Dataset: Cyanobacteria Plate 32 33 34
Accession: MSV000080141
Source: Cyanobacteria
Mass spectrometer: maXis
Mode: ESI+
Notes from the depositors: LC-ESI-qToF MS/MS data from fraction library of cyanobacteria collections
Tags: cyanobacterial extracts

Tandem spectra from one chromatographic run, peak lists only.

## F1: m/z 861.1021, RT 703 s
strong (>30%): 115.0756 117.0905 173.1169 175.1327 186.1212 375.2476 389.2486 447.2938 468.2914 505.3304 549.3547 563.3757 607.3968 613.4020 620.4022 621.4155 635.4380 665.4449 666.4450 721.4797 723.4788 768.5121 781.5329 811.5323 857.3332 858.0886 858.5864 861.1049

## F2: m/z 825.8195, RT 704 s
strong (>30%): 117.0909 175.1323 233.1770 389.2553 447.2947 491.3230 511.3280 549.3617 563.3774 607.4017 621.4153 665.4458 679.4583 709.4773 767.5143 781.5278 823.5532 825.8237
medium (5-30%): 317.1957 489.8256 505.3359 651.4276 710.4739 723.4861 782.5327 812.5405 821.5721 824.0713

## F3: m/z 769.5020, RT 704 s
strong (>30%): 769.5034
medium (5-30%): 163.0333 281.2455 388.2476 465.2620 466.2682 467.2748 549.3613 607.4010 723.4819 767.6035
weak (<5%): 241.1365 288.1918 313.2799 325.2079 332.2133 445.2771 518.3411 548.3606 569.3734 635.4126 641.9343 656.4632 679.4770 686.4512 695.4515 765.5128 766.5306

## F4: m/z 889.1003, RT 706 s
strong (>30%): 117.0921 433.2798 665.4467 887.3657 889.1058
medium (5-30%): 175.1335 233.1748 390.2573 417.2630 429.2816 460.2944 505.3323 533.3489 548.3578 563.3799 591.2646 592.2673 607.4023 621.4218 679.4593 709.4693 723.4899 767.5092 781.5273 811.5352 825.5525 869.5797 886.6450

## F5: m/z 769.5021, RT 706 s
strong (>30%): 769.5017
medium (5-30%): 395.7408 445.3025 465.2647 466.2654 467.2794 491.3159 607.3963 728.4921 767.4968
weak (<5%): 107.0108 115.0728 147.1041 161.1159 175.1321 201.1565 335.2549 419.2713 447.2910 548.3626 549.3762 608.3961 627.4045 634.0221 664.4381 723.5073 766.5317 767.5615

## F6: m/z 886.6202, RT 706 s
strong (>30%): 115.0751 117.0922 161.1180 173.1181 175.1331 185.1195 233.1747 549.3564 563.3792 591.3906 593.3919 607.4047 619.3907 622.4299 637.4107 651.4290 665.4442 678.4341 695.4473 706.4603 709.4688 723.4868 737.4942 767.5089 781.5270 825.5569 883.6078 884.5948

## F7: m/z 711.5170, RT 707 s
strong (>30%): 711.5175
medium (5-30%): 607.4026
weak (<5%): 157.1017 175.1333 243.1534 269.2505 424.2780 446.7847 447.2920 453.7866 459.3031 491.3194 519.3348 533.3416 539.8555 540.3574 549.3634 555.3593 563.3855 591.3873 598.3827 621.4164 651.4418 664.4539 706.9735 707.4800 708.5726 709.4774

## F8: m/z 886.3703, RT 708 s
strong (>30%): 115.0757 117.0941 161.1194 173.1164 175.1335 299.1827 491.3215 505.3385 549.3587 584.3809 591.2601 607.4017 621.4194 651.4296 665.4434 709.4784 723.4818 753.4990 767.5157 781.5341 782.5306 825.5504 869.5861 883.5978 883.8691 884.3749 884.6257 886.3710

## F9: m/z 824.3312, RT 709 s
strong (>30%): 115.0757 117.0918 173.1152 175.1337 295.2019 447.2924 505.3336 547.3603 549.3588 563.3763 575.3784 576.8903 607.4048 621.4202 665.4444 666.4557 679.4606 709.4677 710.4858 723.4855 737.5031 779.5212 781.5280 801.0255 821.3120 822.5548 822.5931 824.3333

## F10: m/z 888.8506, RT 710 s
strong (>30%): 888.8553
medium (5-30%): 115.0763 147.1028 173.1181 175.1320 233.1758 475.3068 550.3660 593.3928 607.4020 613.4037 621.4224 655.9267 665.4481 666.4531 709.4767 723.4850 724.4891 753.4907 767.5134 781.5352 826.5628 839.5781 883.5977 885.6132 886.3826 886.6314 886.8669

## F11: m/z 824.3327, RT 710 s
strong (>30%): 117.0908 157.1215 175.1337 219.1599 233.1757 389.2498 433.2817 447.2920 505.3352 549.3620 562.3782 563.3770 569.3734 593.3941 598.3937 605.4006 607.4042 621.4175 665.4443 679.4620 709.4708 723.4857 724.4852 737.4978 781.5262 821.5535 822.5744 824.3300

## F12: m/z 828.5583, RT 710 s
strong (>30%): 825.5803 826.5591 826.8138
medium (5-30%): 117.0893 389.2513 447.2928 448.3013 482.3066 533.3451 540.3569 549.3640 607.4040 621.4219 665.4482 679.4615 723.4900 737.5001 781.5257 790.5422 795.5488 812.5557 821.5699 825.3289 825.8258 826.0765 826.3222 826.8973 828.5611

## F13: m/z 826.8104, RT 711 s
strong (>30%): 781.5276 826.8135
medium (5-30%): 115.0755 117.0920 175.1340 233.1755 389.2516 453.2894 460.2984 504.3217 505.3370 511.3313 540.3576 549.3589 550.3665 593.3919 607.4065 621.4210 665.4440 679.4641 684.4512 723.4888 737.5090 738.5075 767.5146 823.3073 824.5974 824.8323

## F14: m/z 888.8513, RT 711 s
strong (>30%): 665.4468 883.6015 886.6431 888.8554
medium (5-30%): 117.0905 173.1167 175.1332 366.2358 389.2502 395.2508 447.2924 491.3244 562.3552 591.2605 608.4081 620.4092 621.4122 678.4578 709.4708 737.5139 781.5300 782.5328 825.5583 840.5784 849.0683 852.3351 886.1127 886.3799

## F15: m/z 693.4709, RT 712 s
strong (>30%): 693.4719
weak (<5%): 157.1002 163.0379 186.1235 230.1540 233.1726 266.1784 331.2037 345.1877 389.2507 391.2461 392.2589 395.2511 447.2890 453.2901 465.2671 466.2815 481.3077 482.3034 496.3381 505.3374 518.3480 558.4897 559.4904 563.3687 607.3921 665.4431 679.4766

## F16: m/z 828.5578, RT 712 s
strong (>30%): 826.5631 826.8150
medium (5-30%): 97.0669 173.1152 175.1356 299.1899 447.2914 491.3234 505.3342 549.3586 563.3711 569.3636 607.4069 621.4206 651.4255 663.4408 665.4465 666.4483 737.5029 767.5140 768.5181 824.8379 825.5654 825.8261 826.0726 826.3231 826.9139 828.5545

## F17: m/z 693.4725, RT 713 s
strong (>30%): 693.4718
medium (5-30%): 141.0527 391.2478 465.2664 466.2693
weak (<5%): 97.0690 115.0740 117.0892 163.0388 173.1167 186.1247 233.1768 285.2434 312.8769 369.2451 380.2439 381.2367 395.2508 409.2583 419.2757 446.2982 483.2741 504.3186 547.3474 548.3669 558.4889 665.4459 691.4977

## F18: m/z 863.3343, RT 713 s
strong (>30%): 665.4474 863.3381
medium (5-30%): 115.0757 117.0910 161.1181 175.1315 179.1170 233.1750 447.2932 460.3009 549.3640 563.3760 593.3917 598.3939 607.4042 621.4114 679.4586 693.4686 709.4727 723.4844 781.5295 795.5415 811.5405 827.3102 860.5988 861.1110 861.3403 861.6168

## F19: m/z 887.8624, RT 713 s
strong (>30%): 117.0920 175.1340 233.1749 505.3310 651.4272 664.4406 767.5015 811.5395 825.5627 885.6055 886.1252 887.8650
medium (5-30%): 147.1043 205.1424 395.2575 563.3743 591.2578 607.4086 621.4124 665.4494 666.4454 678.9536 679.4589 695.4573 781.5292 826.5510 869.5828 883.5978

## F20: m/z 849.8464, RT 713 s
strong (>30%): 103.0770 115.0748 117.0912 157.1039 157.1217 175.1322 179.1169 389.2546 433.2815 447.2899 477.3069 549.3619 569.3759 576.3779 607.4050 621.4161 642.4370 651.4351 656.4596 665.4501 679.4663 709.4731 723.4876 767.5167 781.5289 825.5549 847.5895 849.8512

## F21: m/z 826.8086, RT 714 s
strong (>30%): 826.8098
medium (5-30%): 103.0747 115.0744 117.0908 157.1231 175.1331 389.2529 433.2762 447.2931 491.3230 505.3325 549.3592 563.3777 593.3915 607.4009 621.4218 665.4452 678.4454 679.4615 695.4597 709.4720 723.4869 737.5002 767.5157 781.5281 782.5319 823.5487 824.5747

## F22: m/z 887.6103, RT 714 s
strong (>30%): 101.0829 103.0741 117.0928 147.1021 161.1176 175.1317 179.1155 186.1261 491.3183 504.3253 593.3791 607.4041 608.4115 651.4285 665.4438 709.4701 723.4893 767.5046 781.5295 811.5237 825.5621 826.5515 839.5677 869.5892 883.5969 884.3501 887.6080
medium (5-30%): 695.4637

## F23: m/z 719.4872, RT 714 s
strong (>30%): 717.5304 719.4884
medium (5-30%): 215.1406 417.2602 447.2898 465.2628 466.2724 584.8855 621.4133 679.4496 716.4576 716.5555
weak (<5%): 317.2005 395.2622 418.2640 535.3409 562.8738 593.3829

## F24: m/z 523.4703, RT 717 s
strong (>30%): 523.4697
weak (<5%): 270.3193 459.3097 521.3113

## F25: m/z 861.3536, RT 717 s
strong (>30%): 103.0772 115.0772 117.0919 161.1146 219.1584 233.1724 237.1540 313.1934 389.2500 433.2791 491.3187 535.3480 549.3635 563.3719 593.3818 594.3883 607.3994 621.4157 649.4211 651.4274 665.4487 723.4833 724.4868 736.4911 753.4916 781.5203 826.5632 827.5667

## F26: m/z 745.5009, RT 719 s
strong (>30%): 743.5457 745.5015
medium (5-30%): 157.1039 163.0365 172.1053 395.2437 443.2749 447.2852 453.2884 465.2566 482.3107 487.3245 505.3346 533.3375 533.8477 549.3603 561.3479 563.3770 568.3614 605.3670 621.4185 635.9060 656.4238 665.4487 679.4541 695.4503 709.4753 723.4955

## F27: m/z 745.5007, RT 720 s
strong (>30%): 745.5036
medium (5-30%): 115.0746 157.1035 175.1306 208.1409 217.1381 233.1676 287.1784 351.2182 395.2444 438.7168 439.2807 465.2635 476.2780 497.8146 505.3297 549.3655 584.3754 604.8914 605.3934 606.4012 607.4002 621.4083 627.4161 665.4516 693.4368 723.4813 743.5456

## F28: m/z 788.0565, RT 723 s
strong (>30%): 117.0909 161.1185 219.1563 313.1990 331.2107 389.2528 431.2756 447.2924 503.3248 505.3365 540.3555 550.3548 563.3773 569.3918 607.4035 621.4215 622.4211 665.4470 679.4591 680.4567 709.4683 723.4844 724.4904 767.5065 781.5302 782.5356 785.5483 786.5342

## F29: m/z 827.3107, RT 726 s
strong (>30%): 825.5657 827.3114
medium (5-30%): 115.0784 117.0914 175.1335 186.1252 233.1739 491.3200 504.3249 511.3342 540.3476 547.3568 549.3613 563.3781 569.3746 576.3746 607.4080 665.4464 679.4617 709.4688 767.5074 781.5234 796.5472 823.5616 824.0957 824.5791 825.0891 825.3294

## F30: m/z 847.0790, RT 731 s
strong (>30%): 115.0740 117.0913 143.1043 173.1178 175.1321 433.2774 447.2949 475.3032 505.3273 549.3583 550.3656 562.3674 607.4014 621.4188 622.4208 665.4470 666.4507 679.4604 685.4369 706.4581 709.4675 723.4843 737.5170 781.5302 825.5524 827.0663 839.5659 843.2420

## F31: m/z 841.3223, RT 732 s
strong (>30%): 309.2790
medium (5-30%): 97.0635 101.0598 173.1188 175.1347 186.1228 233.1883 234.1951 277.2150 310.2827 549.3563 607.4070 723.4903 826.5593 827.0586 838.0807 838.3203 838.5983 839.6213
weak (<5%): 103.0735 117.0939 278.2152 482.8106 569.4000 647.4598 709.4819 826.7714 838.5500

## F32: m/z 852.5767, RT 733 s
strong (>30%): 849.5800 852.5809
medium (5-30%): 99.0811 115.0769 117.0906 161.1149 389.2531 447.2923 491.3197 492.3181 563.3778 569.3683 607.4005 621.4158 651.4340 665.4435 679.4586 709.4660 723.4855 737.5009 767.5143 781.5225 839.5669 849.3248 849.8456 850.1057 850.3439 850.8293

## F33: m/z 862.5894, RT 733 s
strong (>30%): 175.1332 593.3860 607.3998 665.4469 860.5871 860.9271 862.5859
medium (5-30%): 115.0733 117.0921 161.1184 389.2529 433.2794 447.2927 491.3216 505.3253 549.3590 575.3765 620.4152 651.4282 680.4598 696.4673 753.4933 825.5562 853.5798 856.5735 859.6233 860.0730 860.8589

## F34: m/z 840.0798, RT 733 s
strong (>30%): 309.2775 310.2815
medium (5-30%): 117.0937 165.0930 179.1149 208.1367 233.1770 277.2144 331.2091 388.2547 511.8417 549.3629 568.8710 620.4126 651.4315 709.4706 723.4868 753.4905 781.5391 825.5515 827.0568 836.5623 836.8238 837.5826 837.8170 838.0678 838.3046 838.5626

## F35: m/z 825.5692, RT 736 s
strong (>30%): 175.1326 433.2756 447.2921 505.3311 535.3409 549.3616 563.3741 564.3790 607.4019 621.4149 665.4418 723.4861 735.4796 781.5281 823.3156 825.5805
medium (5-30%): 103.0757 117.0909 173.1143 219.1561 389.2473 569.3713 598.8943 627.4134 656.9424 679.4567 737.4963 823.5666

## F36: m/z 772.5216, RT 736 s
strong (>30%): 283.2635 467.2780 770.6153 772.5189
medium (5-30%): 163.0385 173.1190 175.1296 201.1252 221.1480 277.2219 284.2661 389.2535 395.2476 446.2840 468.2811 491.3118 492.3229 497.8103 504.3265 549.3687 563.3760 598.4039 608.4180 613.4014 665.4412 678.4269 698.4886 737.5064

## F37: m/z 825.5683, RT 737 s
strong (>30%): 117.0897 175.1323 389.2484 447.2930 505.3348 549.3586 563.3772 576.3824 598.3918 607.4060 621.4208 665.4394 679.4576 709.4670 723.4920 737.4976 821.5598 825.5666
medium (5-30%): 157.1037 491.3175 503.3233 511.3342 569.3762 584.3701 594.3821 677.4465 767.5073 795.5398

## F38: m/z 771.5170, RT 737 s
strong (>30%): 771.5150
medium (5-30%): 157.1006 161.1177 186.1222 200.1367 215.1438 259.1733 283.2616 313.2779 316.2054 317.1981 387.2298 447.2954 467.2734 468.2791 489.3156 491.3011 505.3328 547.3507 549.3605 585.3831 607.3990 621.4164 635.4203 680.4631 722.4819 738.4977 753.4955

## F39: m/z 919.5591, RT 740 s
strong (>30%): 477.2655 578.2878 919.5582
medium (5-30%): 161.1161 448.2213 478.2614 491.2418 503.2418 506.2662 507.2685 518.2324 520.2722 531.2388 534.2654 535.2606 536.2509 551.2678 563.2638 579.2924 591.2607 592.2601 604.2668 607.2496 622.2816 651.2826 652.2807 901.5533 917.5777

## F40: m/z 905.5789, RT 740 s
strong (>30%): 567.2571 627.2794 903.5634 905.5787
medium (5-30%): 157.1257 237.1541 324.2165 391.2644 434.2735 491.3318 492.2547 520.2476 540.3489 555.2331 568.2638 594.2773 606.2877 607.2680 625.2601 626.2733 628.2836 629.2919 630.2931 631.2543 665.4377 700.9597 703.3456 888.9011

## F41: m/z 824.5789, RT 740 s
strong (>30%): 161.1182 175.1330 233.1753 317.1979 389.2470 402.2556 433.2805 447.2884 491.3183 511.3342 549.3628 563.3718 607.4021 621.4224 627.4183 665.4456 679.4597 709.4644 723.4802 737.5030 753.4995 767.5146 781.5297 782.5270 795.5439 796.5391 823.0530 824.5806

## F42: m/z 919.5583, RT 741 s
strong (>30%): 919.5577
medium (5-30%): 477.2633 478.2679 491.2425 492.2502 505.2665 506.2697 518.2314 519.2738 520.2448 535.2650 536.2429 563.2642 564.2689 578.2893 579.2930 591.2599 604.2664 622.2809 651.2802 901.5480 917.5748
weak (<5%): 476.2136 507.2697 537.2512 592.2638 609.2739 902.5549

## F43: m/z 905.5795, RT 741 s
strong (>30%): 567.2603 627.2791 903.5654 905.5793
medium (5-30%): 115.0757 173.1170 237.1530 460.2203 492.2531 518.3290 519.2426 520.2449 549.2913 568.2677 591.3723 594.2753 595.9202 607.4102 626.2760 628.2822 629.2848 631.2511 649.4351 665.4399 767.5168 781.5273 883.6085 889.3818

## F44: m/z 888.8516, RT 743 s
strong (>30%): 609.2703 610.2758 888.8503
medium (5-30%): 115.0751 117.0927 548.2411 549.2489 549.3664 584.3892 591.2625 593.3918 607.4045 608.2636 611.2769 637.4149 642.4167 651.4303 665.4453 723.4886 767.5076 826.5617 852.5651 869.5736 884.6017 885.3279 886.1041 886.3644 886.6270

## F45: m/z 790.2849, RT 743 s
strong (>30%): 679.4553 790.2864
medium (5-30%): 115.0751 117.0905 173.1179 175.1309 233.1739 375.2308 389.2492 447.3027 505.3341 563.3791 621.4125 622.4239 634.4230 665.4493 706.9661 709.4705 737.5054 774.3194 781.5330 786.7776 787.5659 787.7493 787.7967 788.0430 788.2961 788.5752

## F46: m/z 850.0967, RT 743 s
strong (>30%): 115.0758 117.0920 147.1017 175.1317 433.2754 447.2949 489.3139 491.3234 505.3344 607.4012 621.4183 622.4197 665.4432 709.4715 723.4882 795.5560 839.5721 846.5906 847.3362 847.5736 847.9038 848.2449 848.5725 850.0984
medium (5-30%): 533.3458 620.9240 781.5255 846.8281

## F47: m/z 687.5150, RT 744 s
strong (>30%): 687.5156
medium (5-30%): 607.4066 685.5542
weak (<5%): 157.1089 179.1146 186.1165 199.1332 259.1454 402.2646 403.2604 424.2795 433.2736 453.2792 475.3000 481.3033 495.3360 505.3324 519.3537 535.3487 540.3428 549.3511 597.3856 613.4070 620.4178 665.4426 679.4617 684.4358 685.4345

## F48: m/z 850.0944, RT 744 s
strong (>30%): 491.3171 505.3326 540.3561 563.3766 607.4062 651.4216 665.4402 709.4696 723.4827 846.5826 847.3224 847.5686 847.9048 848.2373 848.5711
medium (5-30%): 117.0919 175.1318 504.3268 511.3295 598.3911 621.4150 652.4304 737.5001 767.5099 781.5240 795.5492 840.5670 850.0978

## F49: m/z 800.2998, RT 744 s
strong (>30%): 117.0908 173.1190 309.2800 310.2824 506.3334 621.4185 796.6276 797.6330 798.7988
medium (5-30%): 244.1630 277.2149 291.2429 389.2517 549.3581 563.3779 607.4114 622.4131 648.4149 651.4297 657.4524 663.4294 663.9108 679.4620 723.4951 735.4926 765.5004 797.5482 797.8856

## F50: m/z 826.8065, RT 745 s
strong (>30%): 826.8087
medium (5-30%): 115.0755 117.0909 186.1308 344.2130 433.2759 446.2797 447.2923 491.3206 504.3230 505.3335 549.3605 563.3746 607.4025 621.4174 627.4138 665.4455 679.4607 723.4817 724.4878 768.5211 781.5236 795.5414 820.5511 821.5643 823.3159 823.7357 824.5831

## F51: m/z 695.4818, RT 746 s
strong (>30%): 695.4857
medium (5-30%): 391.2478 447.2882 467.2776 560.5029 679.4492
weak (<5%): 139.1141 505.3261 511.3328 533.3575 621.4247 651.4451 652.4390 693.4167
